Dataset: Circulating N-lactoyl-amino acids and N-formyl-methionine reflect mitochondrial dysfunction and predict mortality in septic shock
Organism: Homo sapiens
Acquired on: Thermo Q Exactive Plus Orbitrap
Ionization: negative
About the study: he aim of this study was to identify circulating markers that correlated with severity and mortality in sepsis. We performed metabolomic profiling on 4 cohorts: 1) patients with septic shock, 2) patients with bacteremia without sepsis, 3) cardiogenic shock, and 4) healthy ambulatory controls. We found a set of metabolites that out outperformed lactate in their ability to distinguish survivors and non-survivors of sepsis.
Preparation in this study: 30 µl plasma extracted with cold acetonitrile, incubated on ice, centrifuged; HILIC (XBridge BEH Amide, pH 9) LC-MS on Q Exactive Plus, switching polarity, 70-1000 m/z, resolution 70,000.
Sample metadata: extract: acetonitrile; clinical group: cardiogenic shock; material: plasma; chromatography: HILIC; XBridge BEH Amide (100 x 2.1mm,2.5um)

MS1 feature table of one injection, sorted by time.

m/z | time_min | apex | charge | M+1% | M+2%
90.010 | 6.35 | 7.8e4 | - | - | -
126.020 | 6.35 | 3.8e4 | - | - | -
164.978 | 6.37 | 2.6e5 | - | - | -
396.115 | 6.37 | 2.5e5 | - | - | -
158.989 | 6.37 | 8.4e4 | - | - | -
157.994 | 6.37 | 6.8e4 | - | - | -
112.937 | 6.39 | 8.9e5 | - | - | -
204.971 | 6.39 | 7.1e5 | - | - | -
286.974 | 6.39 | 5.0e5 | - | - | -
91.030 | 6.39 | 2.1e5 | - | - | -
144.976 | 6.39 | 1.5e5 | - | - | -
188.939 | 6.39 | 1.3e5 | - | - | -
80.012 | 6.39 | 1.3e5 | - | - | -
99.020 | 6.39 | 1.1e5 | - | - | -
262.955 | 6.39 | 9.3e4 | - | - | -
111.020 | 6.39 | 7.8e4 | - | - | -
622.916 | 6.39 | 7.6e4 | - | - | -
556.944 | 6.39 | 6.7e4 | - | - | -
126.905 | 6.39 | 6.6e4 | - | - | -
122.968 | 6.39 | 6.4e4 | - | - | -
165.005 | 6.39 | 5.8e4 | - | - | -
99.004 | 6.39 | 5.6e4 | - | - | -
302.948 | 6.39 | 4.9e4 | - | - | -
384.951 | 6.39 | 4.8e4 | - | - | -
138.999 | 6.39 | 4.3e4 | - | - | -
110.036 | 6.39 | 3.5e4 | - | - | -
426.961 | 6.39 | 3.5e4 | - | - | -
100.986 | 6.41 | 9.0e5 | - | - | -
73.030 | 6.41 | 5.0e5 | - | - | -
270.943 | 6.41 | 2.6e5 | - | - | -
352.946 | 6.41 | 2.3e5 | - | - | -
182.989 | 6.41 | 1.2e5 | - | - | -
310.935 | 6.41 | 1.0e5 | - | - | -
162.960 | 6.41 | 9.5e4 | - | - | -
540.913 | 6.41 | 8.0e4 | - | - | -
76.032 | 6.41 | 5.9e4 | - | - | -
277.042 | 6.41 | 5.8e4 | - | - | -
233.078 | 6.43 | 4.3e5 | 1 | 9 | -
215.067 | 6.43 | 3.2e5 | - | - | -
255.060 | 6.43 | 1.7e5 | - | - | -
255.047 | 6.43 | 1.3e5 | - | - | -
110.025 | 6.43 | 3.8e4 | - | - | -
288.998 | 6.43 | 3.5e4 | - | - | -
353.149 | 6.45 | 7.4e5 | - | - | -
185.076 | 6.45 | 4.3e5 | - | - | -
105.038 | 6.45 | 2.7e5 | - | - | -
416.145 | 6.45 | 2.2e5 | - | - | -
229.093 | 6.45 | 2.2e5 | - | - | -
171.041 | 6.45 | 2.1e5 | - | - | -
434.949 | 6.45 | 2.0e5 | - | - | -
118.041 | 6.45 | 1.5e5 | - | - | -
325.114 | 6.45 | 1.4e5 | - | - | -
389.126 | 6.45 | 1.4e5 | - | - | -
392.938 | 6.45 | 1.3e5 | - | - | -
435.152 | 6.45 | 1.1e5 | - | - | -
285.989 | 6.45 | 1.0e5 | - | - | -
474.941 | 6.45 | 9.7e4 | - | - | -
352.146 | 6.45 | 8.4e4 | - | - | -
458.910 | 6.45 | 8.4e4 | - | - | -
335.139 | 6.45 | 7.5e4 | - | - | -
173.957 | 6.45 | 7.2e4 | - | - | -
149.055 | 6.45 | 6.8e4 | - | - | -
228.932 | 6.45 | 6.7e4 | - | - | -
123.048 | 6.45 | 6.6e4 | - | - | -
220.945 | 6.45 | 6.0e4 | - | - | -
499.219 | 6.45 | 5.3e4 | - | - | -
376.907 | 6.45 | 4.9e4 | - | - | -
412.167 | 6.45 | 4.7e4 | - | - | -
189.052 | 6.45 | 3.8e4 | - | - | -
184.073 | 6.45 | 3.5e4 | - | - | -
172.958 | 6.47 | 7.6e5 | - | - | -
194.906 | 6.47 | 3.4e5 | - | - | -
98.949 | 6.47 | 6.0e4 | - | - | -
296.038 | 6.49 | 9.7e5 | - | - | -
344.006 | 6.49 | 4.6e5 | - | - | -
318.020 | 6.49 | 1.1e5 | - | - | -
365.988 | 6.49 | 8.8e4 | - | - | -
123.902 | 6.49 | 5.8e4 | - | - | -
227.087 | 6.49 | 5.4e4 | - | - | -
223.046 | 6.51 | 5.4e5 | - | - | -
274.105 | 6.51 | 5.2e5 | - | - | -
190.036 | 6.51 | 4.2e5 | - | - | -
282.948 | 6.51 | 4.1e5 | - | - | -
166.014 | 6.51 | 2.0e5 | - | - | -
114.933 | 6.51 | 1.5e5 | - | - | -
135.019 | 6.51 | 7.3e4 | - | - | -
454.984 | 6.51 | 6.8e4 | - | - | -
224.906 | 6.51 | 6.7e4 | - | - | -
127.015 | 6.51 | 5.1e4 | - | - | -
116.934 | 6.51 | 4.0e4 | - | - | -
97.960 | 6.53 | 1.1e6 | - | - | -
88.988 | 6.53 | 9.4e5 | - | - | -
238.891 | 6.53 | 9.2e5 | - | - | -
336.859 | 6.53 | 8.3e5 | - | - | -
260.873 | 6.53 | 5.8e5 | - | - | -
218.905 | 6.53 | 4.0e5 | - | - | -
358.841 | 6.53 | 3.6e5 | - | - | -
411.020 | 6.53 | 2.9e5 | - | - | -
120.938 | 6.53 | 2.1e5 | - | - | -
136.953 | 6.53 | 1.9e5 | - | - | -
500.771 | 6.53 | 1.5e5 | - | - | -
433.002 | 6.53 | 1.1e5 | - | - | -
632.204 | 6.53 | 1.0e5 | - | - | -
134.916 | 6.53 | 9.6e4 | - | - | -
202.941 | 6.53 | 8.8e4 | - | - | -
180.959 | 6.53 | 5.7e4 | - | - | -
128.072 | 6.53 | 5.3e4 | - | - | -
130.931 | 6.53 | 4.5e4 | - | - | -
158.935 | 6.53 | 4.2e4 | - | - | -
158.912 | 6.53 | 3.8e4 | - | - | -
242.985 | 6.53 | 3.7e4 | - | - | -
380.823 | 6.55 | 2.9e5 | - | - | -
342.876 | 6.55 | 2.6e5 | - | - | -
402.805 | 6.55 | 2.4e5 | - | - | -
180.942 | 6.55 | 1.4e5 | - | - | -
331.839 | 6.55 | 1.1e5 | - | - | -
236.078 | 6.55 | 1.0e5 | - | - | -
142.051 | 6.55 | 1.0e5 | - | - | -
276.847 | 6.55 | 5.6e4 | - | - | -
186.040 | 6.55 | 4.9e4 | - | - | -
256.236 | 6.55 | 4.2e4 | - | - | -
102.020 | 6.55 | 4.0e4 | - | - | -
418.779 | 6.55 | 3.6e4 | - | - | -
240.938 | 6.57 | 2.7e5 | - | - | -
143.915 | 6.57 | 1.1e5 | - | - | -
382.869 | 6.57 | 9.9e4 | - | - | -
303.083 | 6.57 | 8.1e4 | - | - | -
165.019 | 6.57 | 7.7e4 | - | - | -
240.871 | 6.57 | 7.7e4 | - | - | -
566.811 | 6.57 | 5.9e4 | - | - | -
238.870 | 6.57 | 5.6e4 | - | - | -
114.980 | 6.57 | 5.1e4 | - | - | -
464.872 | 6.57 | 5.1e4 | - | - | -
99.926 | 6.57 | 4.7e4 | - | - | -
298.922 | 6.57 | 4.5e4 | - | - | -
476.967 | 6.57 | 4.0e4 | - | - | -
237.871 | 6.57 | 3.9e4 | - | - | -
358.851 | 6.57 | 3.6e4 | - | - | -
154.062 | 6.59 | 1.0e6 | - | - | -
116.929 | 6.59 | 7.4e5 | - | - | -
194.906 | 6.59 | 5.1e5 | - | - | -
322.941 | 6.59 | 2.0e5 | - | - | -
306.910 | 6.59 | 1.1e5 | - | - | -
140.961 | 6.59 | 9.9e4 | - | - | -
195.906 | 6.59 | 9.4e4 | - | - | -
388.913 | 6.59 | 9.0e4 | - | - | -
117.929 | 6.59 | 8.6e4 | - | - | -
364.951 | 6.59 | 7.5e4 | - | - | -
404.944 | 6.59 | 7.5e4 | - | - | -
470.916 | 6.59 | 5.6e4 | - | - | -
346.902 | 6.59 | 5.1e4 | - | - | -
446.954 | 6.59 | 4.6e4 | - | - | -
448.841 | 6.59 | 4.3e4 | - | - | -
100.004 | 6.59 | 4.0e4 | - | - | -
126.031 | 6.59 | 3.8e4 | - | - | -
195.051 | 6.61 | 1.0e6 | - | - | -
135.030 | 6.61 | 9.5e5 | - | - | -
246.981 | 6.61 | 4.8e5 | - | - | -
165.040 | 6.61 | 4.7e5 | - | - | -
182.032 | 6.61 | 4.5e5 | - | - | -
167.021 | 6.61 | 4.5e5 | - | - | -
204.971 | 6.61 | 3.7e5 | - | - | -
107.046 | 6.61 | 3.3e5 | - | - | -
286.974 | 6.61 | 2.3e5 | - | - | -
328.985 | 6.61 | 2.3e5 | - | - | -
193.035 | 6.61 | 2.2e5 | - | - | -
104.036 | 6.61 | 1.9e5 | - | - | -
147.041 | 6.61 | 1.3e5 | - | - | -
131.046 | 6.61 | 1.1e5 | - | - | -
183.016 | 6.61 | 8.6e4 | - | - | -
175.025 | 6.63 | 3.5e5 | - | - | -
149.045 | 6.63 | 1.3e5 | - | - | -
335.047 | 6.65 | 8.9e5 | - | - | -
88.040 | 6.65 | 3.4e5 | - | - | -
347.003 | 6.67 | 7.1e5 | - | - | -
348.999 | 6.67 | 3.0e5 | - | - | -
86.024 | 6.67 | 2.3e5 | - | - | -
88.040 | 6.69 | 1.0e6 | - | - | -
913.211 | 6.69 | 9.7e5 | - | - | -
143.082 | 6.69 | 8.0e5 | - | - | -
145.540 | 6.69 | 7.7e5 | - | - | -
203.104 | 6.69 | 7.0e5 | - | - | -
187.072 | 6.69 | 6.9e5 | - | - | -
157.098 | 6.69 | 4.6e5 | - | - | -
114.056 | 6.69 | 3.6e5 | - | - | -
625.114 | 6.69 | 3.0e5 | - | - | -
233.078 | 6.69 | 2.8e5 | - | - | -
935.194 | 6.69 | 2.5e5 | - | - | -
73.023 | 6.69 | 2.0e5 | - | - | -
236.023 | 6.69 | 1.8e5 | - | - | -
291.920 | 6.69 | 1.5e5 | - | - | -
157.123 | 6.69 | 1.3e5 | - | - | -
123.545 | 6.69 | 1.3e5 | - | - | -
146.025 | 6.69 | 1.0e5 | - | - | -
100.041 | 6.69 | 9.3e4 | - | - | -
164.510 | 6.71 | 1.0e6 | - | - | -
159.114 | 6.71 | 9.9e5 | - | - | -
989.105 | 6.71 | 8.2e5 | - | - | -
505.040 | 6.71 | 7.7e5 | - | - | -
369.060 | 6.71 | 5.9e5 | - | - | -
292.100 | 6.71 | 5.6e5 | - | - | -
82.259 | 6.71 | 4.9e5 | - | - | -
77.298 | 6.71 | 4.6e5 | - | - | -
168.006 | 6.71 | 4.2e5 | - | - | -
337.021 | 6.71 | 4.1e5 | - | - | -
215.067 | 6.71 | 4.0e5 | - | - | -
169.977 | 6.71 | 2.8e5 | - | - | -
311.019 | 6.71 | 2.7e5 | - | - | -
426.997 | 6.71 | 2.6e5 | - | - | -
255.233 | 6.71 | 2.3e5 | - | - | -
244.001 | 6.71 | 1.9e5 | - | - | -
125.987 | 6.71 | 1.7e5 | - | - | -
112.040 | 6.71 | 1.6e5 | - | - | -
87.032 | 6.71 | 1.6e5 | - | - | -
973.138 | 6.71 | 1.5e5 | - | - | -
174.041 | 6.71 | 1.4e5 | - | - | -
74.025 | 6.71 | 1.3e5 | - | - | -
681.050 | 6.73 | 1.0e6 | 1 | 19 | -
92.035 | 6.73 | 8.0e5 | - | - | -
328.830 | 6.73 | 4.6e5 | - | - | -
670.059 | 6.73 | 3.5e5 | - | - | -
366.986 | 6.73 | 2.8e5 | - | - | -
215.010 | 6.73 | 1.5e5 | - | - | -
199.170 | 6.73 | 1.2e5 | - | - | -
126.017 | 6.73 | 1.1e5 | - | - | -
237.007 | 6.75 | 2.3e5 | - | - | -
217.003 | 6.75 | 1.2e5 | - | - | -
205.035 | 6.77 | 1.0e6 | 1 | 8 | -
87.009 | 6.77 | 9.0e5 | 1 | 5 | -
209.030 | 6.77 | 2.8e5 | - | - | -
272.071 | 6.77 | 1.3e5 | - | - | -
149.009 | 6.77 | 8.5e4 | - | - | -
223.046 | 6.77 | 8.0e4 | - | - | -
105.047 | 6.77 | 6.4e4 | - | - | -
83.025 | 6.79 | 8.2e5 | - | - | -
85.030 | 6.79 | 6.5e5 | - | - | -
73.030 | 6.79 | 6.4e5 | - | - | -
88.988 | 6.79 | 2.4e5 | - | - | -
665.085 | 6.79 | 1.9e5 | - | - | -
250.987 | 6.79 | 1.7e5 | - | - | -
142.996 | 6.79 | 1.2e5 | - | - | -
141.013 | 6.79 | 1.1e5 | - | - | -
649.120 | 6.79 | 9.2e4 | - | - | -
219.014 | 6.79 | 8.7e4 | - | - | -
530.031 | 6.79 | 5.6e4 | - | - | -
411.032 | 6.79 | 5.2e4 | - | - | -
527.022 | 6.79 | 4.9e4 | - | - | -
538.015 | 6.79 | 4.8e4 | - | - | -
957.175 | 6.79 | 4.6e4 | - | - | -
92.975 | 6.79 | 3.9e4 | - | - | -
101.061 | 6.81 | 1.1e6 | - | - | -
89.025 | 6.81 | 1.0e6 | - | - | -
129.019 | 6.81 | 9.3e5 | 1 | 7 | -
119.035 | 6.81 | 6.7e5 | - | - | -
294.993 | 6.81 | 6.3e5 | - | - | -
307.078 | 6.81 | 5.8e5 | 1 | 15 | -
91.030 | 6.81 | 2.6e5 | - | - | -
117.019 | 6.81 | 2.4e5 | - | - | -
293.997 | 6.81 | 1.8e5 | - | - | -
627.138 | 6.81 | 1.3e5 | - | - | -
235.046 | 6.81 | 8.0e4 | - | - | -
223.082 | 6.81 | 7.0e4 | - | - | -
80.012 | 6.81 | 5.7e4 | - | - | -
130.999 | 6.81 | 5.3e4 | - | - | -
94.005 | 6.81 | 4.7e4 | - | - | -
505.093 | 6.81 | 4.2e4 | - | - | -
81.991 | 6.81 | 3.9e4 | - | - | -
335.047 | 6.83 | 5.4e5 | 1 | 9 | 25
433.015 | 6.83 | 4.7e5 | - | - | -
103.040 | 6.83 | 4.4e5 | - | - | -
709.050 | 6.83 | 1.4e5 | - | - | -
217.016 | 6.83 | 1.4e5 | - | - | -
283.264 | 6.83 | 9.1e4 | - | - | -
122.025 | 6.83 | 8.7e4 | - | - | -
239.077 | 6.83 | 8.5e4 | - | - | -
114.936 | 6.83 | 7.2e4 | - | - | -
731.032 | 6.83 | 6.1e4 | - | - | -
102.056 | 6.83 | 5.8e4 | - | - | -
519.039 | 6.83 | 5.6e4 | - | - | -
305.063 | 6.83 | 5.3e4 | - | - | -
185.076 | 6.83 | 4.9e4 | - | - | -
173.996 | 6.83 | 3.9e4 | - | - | -
527.074 | 6.83 | 3.6e4 | - | - | -
92.035 | 6.85 | 8.5e5 | - | - | -
191.027 | 6.85 | 7.0e5 | - | - | -
100.986 | 6.85 | 2.9e5 | - | - | -
357.029 | 6.85 | 2.8e5 | 1 | 14 | -
401.069 | 6.85 | 2.1e5 | - | - | -
191.050 | 6.85 | 2.1e5 | - | - | -
191.034 | 6.85 | 1.9e5 | - | - | -
407.090 | 6.85 | 1.6e5 | - | - | -
687.067 | 6.85 | 1.4e5 | 1 | 30 | -
515.018 | 6.85 | 9.5e4 | - | - | -
473.008 | 6.85 | 7.3e4 | - | - | -
521.057 | 6.85 | 5.1e4 | - | - | -
256.236 | 6.85 | 4.3e4 | - | - | -
191.109 | 6.87 | 2.8e5 | - | - | -
449.153 | 6.87 | 2.6e5 | - | - | -
190.929 | 6.87 | 1.3e5 | - | - | -
213.002 | 6.87 | 1.2e5 | - | - | -
191.059 | 6.87 | 1.1e5 | - | - | -
123.902 | 6.87 | 6.6e4 | - | - | -
335.035 | 6.87 | 6.6e4 | - | - | -
543.040 | 6.87 | 4.4e4 | - | - | -
147.030 | 6.89 | 4.8e5 | - | - | -
191.039 | 6.89 | 6.8e4 | - | - | -
261.073 | 6.89 | 4.8e4 | - | - | -
141.073 | 6.89 | 3.9e4 | - | - | -
92.035 | 6.91 | 7.9e5 | - | - | -
342.000 | 6.91 | 3.9e5 | - | - | -
439.033 | 6.91 | 1.2e5 | - | - | -
150.056 | 6.91 | 1.1e5 | - | - | -
135.027 | 6.91 | 9.7e4 | - | - | -
448.990 | 6.91 | 8.5e4 | - | - | -
143.108 | 6.91 | 6.7e4 | - | - | -
434.018 | 6.91 | 5.2e4 | - | - | -
212.075 | 6.93 | 2.1e5 | - | - | -
247.057 | 6.93 | 7.8e4 | - | - | -
521.036 | 6.93 | 5.3e4 | - | - | -
538.979 | 6.93 | 4.0e4 | - | - | -
128.072 | 6.93 | 3.6e4 | - | - | -
555.011 | 6.93 | 3.5e4 | - | - | -
293.136 | 6.95 | 1.1e5 | - | - | -
299.156 | 6.95 | 8.8e4 | - | - | -
503.162 | 6.95 | 6.5e4 | - | - | -
164.978 | 6.95 | 5.7e4 | - | - | -
455.007 | 6.95 | 5.5e4 | - | - | -
563.183 | 6.95 | 4.7e4 | - | - | -
365.988 | 6.95 | 4.1e4 | - | - | -
181.010 | 6.97 | 5.8e5 | - | - | -
142.021 | 6.97 | 4.9e5 | - | - | -
296.038 | 6.97 | 1.9e5 | - | - | -
328.985 | 6.97 | 1.2e5 | - | - | -
200.945 | 6.97 | 7.3e4 | - | - | -
410.987 | 6.97 | 5.0e4 | - | - | -
152.047 | 6.97 | 3.8e4 | - | - | -
94.981 | 6.99 | 4.3e5 | - | - | -
253.032 | 6.99 | 2.0e5 | - | - | -
165.019 | 6.99 | 6.9e4 | - | - | -
166.015 | 6.99 | 6.7e4 | - | - | -
144.976 | 6.99 | 5.8e4 | - | - | -
352.946 | 6.99 | 4.7e4 | - | - | -
203.068 | 6.99 | 3.8e4 | - | - | -
470.972 | 6.99 | 3.7e4 | - | - | -
147.041 | 6.99 | 3.6e4 | - | - | -
103.040 | 7.01 | 4.1e5 | - | - | -
168.078 | 7.01 | 6.6e4 | - | - | -
270.943 | 7.01 | 5.9e4 | - | - | -
217.120 | 7.03 | 4.0e4 | - | - | -
260.999 | 7.05 | 7.5e5 | 1 | 5 | 9
120.012 | 7.05 | 6.9e5 | 1 | 4 | 5
300.991 | 7.05 | 1.8e5 | - | - | -
307.151 | 7.05 | 1.4e5 | - | - | -
343.002 | 7.05 | 1.2e5 | - | - | -
134.018 | 7.05 | 1.1e5 | - | - | -
313.172 | 7.05 | 9.1e4 | - | - | -
117.016 | 7.05 | 8.6e4 | - | - | -
276.973 | 7.05 | 6.0e4 | - | - | -
380.958 | 7.05 | 5.4e4 | - | - | -
569.055 | 7.05 | 3.7e4 | - | - | -
117.997 | 7.05 | 3.6e4 | - | - | -
151.984 | 7.07 | 1.5e5 | - | - | -
163.025 | 7.07 | 1.1e5 | - | - | -
240.016 | 7.07 | 8.4e4 | - | - | -
74.007 | 7.07 | 7.8e4 | - | - | -
358.976 | 7.07 | 7.1e4 | - | - | -
425.005 | 7.07 | 6.6e4 | - | - | -
553.091 | 7.07 | 4.3e4 | - | - | -
195.051 | 7.09 | 5.5e5 | 1 | 8 | -
165.040 | 7.09 | 3.8e5 | 1 | 7 | -
91.030 | 7.09 | 2.3e5 | - | - | -
320.062 | 7.09 | 1.1e5 | - | - | -
382.994 | 7.09 | 8.4e4 | - | - | -
149.045 | 7.09 | 8.1e4 | - | - | -
295.005 | 7.09 | 7.1e4 | - | - | -
575.072 | 7.09 | 4.6e4 | - | - | -
464.997 | 7.09 | 3.8e4 | - | - | -
366.963 | 7.09 | 3.6e4 | - | - | -
155.002 | 7.11 | 1.0e6 | - | - | -
221.060 | 7.18 | 1.3e5 | - | - | -
286.974 | 7.18 | 1.1e5 | - | - | -
202.120 | 7.18 | 5.6e4 | - | - | -
203.104 | 7.22 | 7.4e4 | - | - | -
103.004 | 7.22 | 7.4e4 | - | - | -
141.011 | 7.22 | 4.8e4 | - | - | -
368.975 | 7.22 | 4.6e4 | - | - | -
135.030 | 7.24 | 7.4e5 | - | - | -
368.059 | 7.24 | 8.3e4 | - | - | -
141.013 | 7.24 | 4.1e4 | - | - | -
126.905 | 7.24 | 3.7e4 | - | - | -
146.046 | 7.26 | 1.6e5 | - | - | -
263.013 | 7.26 | 1.2e5 | - | - | -
155.046 | 7.26 | 9.7e4 | - | - | -
141.022 | 7.26 | 4.2e4 | - | - | -
246.981 | 7.28 | 3.0e5 | - | - | -
204.971 | 7.28 | 2.1e5 | - | - | -
182.989 | 7.33 | 5.5e4 | - | - | -
167.021 | 7.35 | 5.4e5 | 1 | 7 | -
141.023 | 7.37 | 3.9e4 | - | - | -
182.032 | 7.39 | 3.9e5 | - | - | -
